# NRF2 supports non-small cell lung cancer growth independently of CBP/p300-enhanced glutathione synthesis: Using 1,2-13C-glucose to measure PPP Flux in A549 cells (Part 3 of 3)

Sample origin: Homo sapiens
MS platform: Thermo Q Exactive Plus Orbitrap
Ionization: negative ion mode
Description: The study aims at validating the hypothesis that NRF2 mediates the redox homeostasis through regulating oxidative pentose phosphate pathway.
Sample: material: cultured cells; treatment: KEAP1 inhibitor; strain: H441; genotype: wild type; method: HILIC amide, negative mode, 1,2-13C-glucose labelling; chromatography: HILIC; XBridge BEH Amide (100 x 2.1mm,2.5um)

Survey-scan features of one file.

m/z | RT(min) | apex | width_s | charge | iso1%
148.906 | 1.32 | 3.6e5 | 6 | - | -
132.867 | 1.32 | 3.0e5 | 5 | - | -
119.016 | 1.32 | 8.4e5 | 2 | - | -
146.907 | 1.32 | 7.9e5 | 5 | - | -
125.060 | 1.32 | 4.6e5 | 6 | - | -
173.045 | 1.32 | 1.1e6 | 7 | 1 | 8
208.934 | 1.32 | 3.7e5 | 5 | - | -
116.933 | 1.34 | 4.3e6 | 2 | - | -
121.028 | 1.34 | 1.6e6 | 3 | - | -
408.164 | 1.34 | 5.7e5 | 18 | - | -
171.947 | 1.34 | 4.4e5 | 4 | - | -
248.846 | 1.34 | 3.4e5 | 13 | - | -
80.916 | 1.34 | 3.8e6 | 1 | - | -
114.932 | 1.36 | 4.0e5 | 2 | - | -
140.985 | 1.36 | 7.2e5 | 12 | - | -
163.896 | 1.36 | 5.4e5 | 10 | - | -
250.166 | 1.36 | 3.0e5 | 12 | - | -
115.039 | 1.37 | 1.6e6 | 3 | - | -
165.894 | 1.37 | 5.7e5 | 8 | - | -
252.884 | 1.38 | 3.4e5 | 4 | - | -
301.683 | 1.39 | 4.3e5 | 7 | - | -
254.882 | 1.39 | 3.1e5 | 9 | - | -
122.032 | 1.39 | 5.0e5 | 1 | - | -
169.849 | 1.39 | 4.2e6 | 11 | - | -
65.013 | 1.39 | 2.4e6 | 6 | - | -
222.764 | 1.39 | 6.4e5 | 10 | - | -
256.784 | 1.39 | 4.8e5 | 11 | - | -
182.824 | 1.39 | 3.4e5 | 7 | - | -
112.998 | 1.40 | 8.9e5 | 5 | - | -
134.894 | 1.41 | 1.4e6 | 1 | - | -
179.844 | 1.41 | 4.2e5 | 8 | - | -
303.681 | 1.41 | 5.3e5 | 8 | - | -
224.763 | 1.41 | 4.3e5 | 9 | - | -
394.817 | 1.42 | 5.1e5 | 12 | - | -
313.696 | 1.42 | 2.9e5 | 9 | - | -
65.013 | 1.43 | 2.4e6 | 5 | - | -
134.894 | 1.43 | 1.9e6 | 2 | - | -
116.933 | 1.44 | 4.9e6 | 6 | - | -
171.847 | 1.44 | 1.3e6 | 11 | - | -
181.841 | 1.44 | 4.3e5 | 9 | - | -
180.841 | 1.44 | 3.5e6 | 9 | - | -
178.843 | 1.44 | 3.4e6 | 9 | - | -
260.780 | 1.44 | 4.9e5 | 12 | - | -
249.100 | 1.44 | 3.6e5 | 12 | - | -
157.086 | 1.44 | 3.4e5 | 23 | - | -
392.819 | 1.44 | 1.3e6 | 11 | - | -
390.821 | 1.44 | 9.9e5 | 11 | - | -
311.698 | 1.44 | 3.1e5 | 9 | - | -
61.987 | 1.45 | 3.1e6 | 4 | - | -
167.851 | 1.45 | 3.0e6 | 11 | - | -
122.975 | 1.45 | 8.2e5 | 3 | - | -
258.782 | 1.45 | 7.8e5 | 12 | - | -
248.849 | 1.45 | 3.0e5 | 5 | - | -
155.001 | 1.47 | 2.0e6 | 47 | - | -
387.039 | 1.47 | 2.9e5 | 7 | - | -
303.887 | 1.48 | 2.9e5 | 12 | - | -
65.013 | 1.50 | 2.1e6 | 2 | - | -
135.894 | 1.50 | 3.2e5 | 7 | - | -
61.987 | 1.51 | 3.9e6 | 3 | - | -
146.907 | 1.51 | 6.1e5 | 5 | - | -
134.894 | 1.51 | 2.7e6 | 6 | - | -
125.899 | 1.51 | 4.2e5 | 2 | - | -
99.044 | 1.52 | 8.8e5 | 5 | 1 | 7
156.990 | 1.52 | 5.3e5 | 53 | - | -
65.013 | 1.52 | 1.9e6 | 2 | - | -
136.891 | 1.53 | 7.8e5 | 13 | - | -
762.586 | 1.53 | 3.6e5 | 7 | 1 | 50
248.846 | 1.53 | 3.5e5 | 8 | - | -
134.894 | 1.53 | 2.4e6 | 3 | - | -
119.016 | 1.53 | 9.0e5 | 44 | - | -
61.987 | 1.54 | 4.4e6 | 2 | - | -
256.236 | 1.54 | 9.2e5 | 53 | - | -
125.899 | 1.54 | 4.6e5 | 1 | - | -
761.582 | 1.54 | 7.5e5 | 8 | - | -
371.255 | 1.54 | 4.2e5 | 7 | 1 | 24
307.112 | 1.55 | 6.2e5 | 10 | - | -
61.987 | 1.55 | 4.7e6 | 1 | - | -
65.013 | 1.57 | 2.0e6 | 2 | - | -
127.000 | 1.57 | 9.0e5 | 25 | - | -
148.906 | 1.57 | 4.1e5 | 5 | - | -
213.186 | 1.57 | 3.2e5 | 57 | - | -
127.039 | 1.57 | 2.9e5 | 12 | - | -
166.050 | 1.57 | 3.3e6 | 5 | 1 | 9
253.217 | 1.58 | 2.9e5 | 38 | - | -
122.975 | 1.59 | 1.4e6 | 36 | - | -
275.069 | 1.59 | 9.2e5 | 12 | 1 | 16
65.013 | 1.60 | 1.7e6 | 2 | - | -
131.034 | 1.60 | 1.2e6 | 3 | 1 | 11
111.019 | 1.60 | 1.0e6 | 6 | - | -
112.984 | 1.60 | 6.5e5 | 49 | - | -
281.249 | 1.60 | 5.7e5 | 55 | - | -
148.906 | 1.60 | 4.1e5 | 2 | - | -
425.124 | 1.60 | 3.3e5 | 10 | - | -
157.050 | 1.60 | 3.2e5 | 15 | - | -
88.047 | 1.60 | 3.2e5 | 12 | - | -
90.018 | 1.61 | 3.2e6 | 1 | - | -
65.013 | 1.61 | 2.3e6 | 4 | - | -
208.934 | 1.61 | 3.2e5 | 11 | - | -
249.100 | 1.62 | 3.3e5 | 5 | - | -
123.901 | 1.62 | 2.2e6 | 13 | - | -
87.044 | 1.62 | 1.7e6 | 14 | - | -
125.899 | 1.62 | 8.7e5 | 18 | - | -
89.051 | 1.62 | 5.5e5 | 13 | - | -
133.041 | 1.63 | 5.6e5 | 8 | - | -
89.014 | 1.63 | 2.2e6 | 2 | - | -
60.017 | 1.63 | 4.3e5 | 2 | - | -
61.017 | 1.65 | 5.1e6 | 6 | - | -
87.008 | 1.65 | 3.7e6 | 2 | - | -
65.013 | 1.66 | 2.4e6 | 2 | - | -
202.108 | 1.66 | 4.9e5 | 18 | 1 | 19
248.846 | 1.66 | 3.3e5 | 7 | - | -
89.014 | 1.67 | 4.8e6 | 2 | - | -
116.933 | 1.68 | 5.0e6 | 14 | - | -
174.996 | 1.68 | 9.4e5 | 8 | - | -
146.965 | 1.69 | 2.2e6 | 9 | - | -
181.013 | 1.69 | 6.4e5 | 6 | - | -
137.986 | 1.70 | 8.0e5 | 3 | - | -
101.023 | 1.71 | 3.8e5 | 8 | - | -
316.035 | 1.71 | 3.5e5 | 16 | - | -
94.980 | 1.72 | 1.7e6 | 1 | - | -
249.099 | 1.73 | 3.5e5 | 11 | - | -
200.129 | 1.73 | 3.3e5 | 5 | - | -
168.066 | 1.73 | 1.3e6 | 12 | - | -
261.016 | 1.73 | 3.1e5 | 7 | - | -
221.045 | 1.74 | 3.2e5 | 3 | - | -
103.955 | 1.75 | 4.5e5 | 41 | - | -
89.991 | 1.76 | 6.3e5 | 2 | - | -
270.073 | 1.77 | 5.4e5 | 6 | - | -
242.043 | 1.77 | 3.2e5 | 7 | - | -
179.958 | 1.77 | 8.9e5 | 11 | - | -
132.867 | 1.77 | 6.4e5 | 11 | - | -
134.864 | 1.78 | 4.1e5 | 9 | - | -
215.023 | 1.78 | 5.8e5 | 6 | - | -
134.894 | 1.79 | 1.3e6 | 3 | - | -
123.901 | 1.79 | 2.1e6 | 4 | - | -
169.992 | 1.79 | 2.9e5 | 51 | - | -
205.867 | 1.80 | 2.4e6 | 30 | - | -
428.837 | 1.80 | 3.3e5 | 12 | - | -
426.839 | 1.80 | 2.9e5 | 27 | - | -
176.038 | 1.80 | 4.4e6 | 17 | 1 | 8
401.078 | 1.81 | 1.1e6 | 32 | 1 | 25
117.927 | 1.81 | 1.1e6 | 14 | - | -
275.964 | 1.81 | 3.2e5 | 7 | - | -
84.950 | 1.81 | 4.1e5 | 16 | - | -
203.868 | 1.82 | 2.7e6 | 28 | - | -
65.013 | 1.82 | 2.1e6 | 2 | - | -
98.060 | 1.82 | 1.2e6 | 18 | 1 | 8
136.891 | 1.82 | 9.1e5 | 5 | - | -
118.926 | 1.82 | 3.2e5 | 11 | - | -
129.870 | 1.82 | 3.0e5 | 14 | - | -
203.026 | 1.83 | 2.8e6 | 24 | - | -
121.028 | 1.83 | 5.9e5 | 11 | - | -
207.865 | 1.83 | 5.9e5 | 24 | - | -
148.906 | 1.83 | 5.1e5 | 16 | - | -
189.943 | 1.83 | 4.3e5 | 8 | - | -
172.021 | 1.83 | 8.4e5 | 25 | - | -
200.016 | 1.83 | 5.6e5 | 21 | - | -
134.894 | 1.84 | 2.7e6 | 3 | - | -
135.894 | 1.84 | 3.4e5 | 5 | - | -
272.930 | 1.84 | 3.0e5 | 19 | - | -
146.907 | 1.85 | 1.1e6 | 23 | - | -
274.927 | 1.85 | 3.0e5 | 11 | - | -
134.894 | 1.85 | 2.2e6 | 2 | - | -
92.022 | 1.85 | 6.3e5 | 23 | - | -
248.846 | 1.85 | 3.5e5 | 11 | - | -
119.034 | 1.85 | 3.0e5 | 17 | - | -
89.990 | 1.85 | 8.1e5 | 3 | - | -
90.014 | 1.86 | 6.3e5 | 2 | - | -
96.975 | 1.86 | 1.2e6 | 8 | - | -
79.956 | 1.86 | 7.1e5 | 8 | - | -
158.938 | 1.86 | 7.0e5 | 21 | - | -
88.011 | 1.86 | 5.4e5 | 13 | - | -
202.023 | 1.86 | 5.3e5 | 21 | - | -
203.055 | 1.86 | 3.6e5 | 13 | - | -
236.953 | 1.87 | 4.3e5 | 6 | - | -
284.268 | 1.88 | 7.0e5 | 50 | 1 | 11
207.988 | 1.88 | 6.2e5 | 19 | - | -
342.908 | 1.88 | 5.1e5 | 5 | 1 | 20
148.905 | 1.88 | 5.7e5 | 1 | - | -
219.000 | 1.88 | 2.9e5 | 16 | - | -
96.975 | 1.88 | 1.3e6 | 10 | - | -
125.899 | 1.88 | 7.9e5 | 3 | - | -
161.935 | 1.89 | 5.1e5 | 16 | - | -
180.949 | 1.89 | 2.9e5 | 22 | - | -
212.979 | 1.90 | 2.3e6 | 57 | - | -
149.944 | 1.90 | 4.1e5 | 40 | - | -
249.101 | 1.90 | 3.4e5 | 4 | - | -
194.905 | 1.90 | 3.5e6 | 12 | - | -
99.007 | 1.90 | 4.9e5 | 6 | - | -
195.905 | 1.91 | 4.6e5 | 12 | - | -
90.046 | 1.92 | 7.0e5 | 1 | - | -
90.044 | 1.94 | 5.1e5 | 2 | - | -
178.951 | 1.94 | 6.5e5 | 21 | - | -
248.848 | 1.94 | 3.4e5 | 6 | - | -
160.935 | 1.94 | 4.3e6 | 16 | - | -
61.987 | 1.94 | 3.1e6 | 2 | - | -
453.228 | 1.94 | 9.7e5 | 10 | - | -
79.956 | 1.94 | 6.9e5 | 5 | - | -
83.024 | 1.96 | 3.5e5 | 28 | - | -
159.938 | 1.96 | 1.1e6 | 17 | - | -
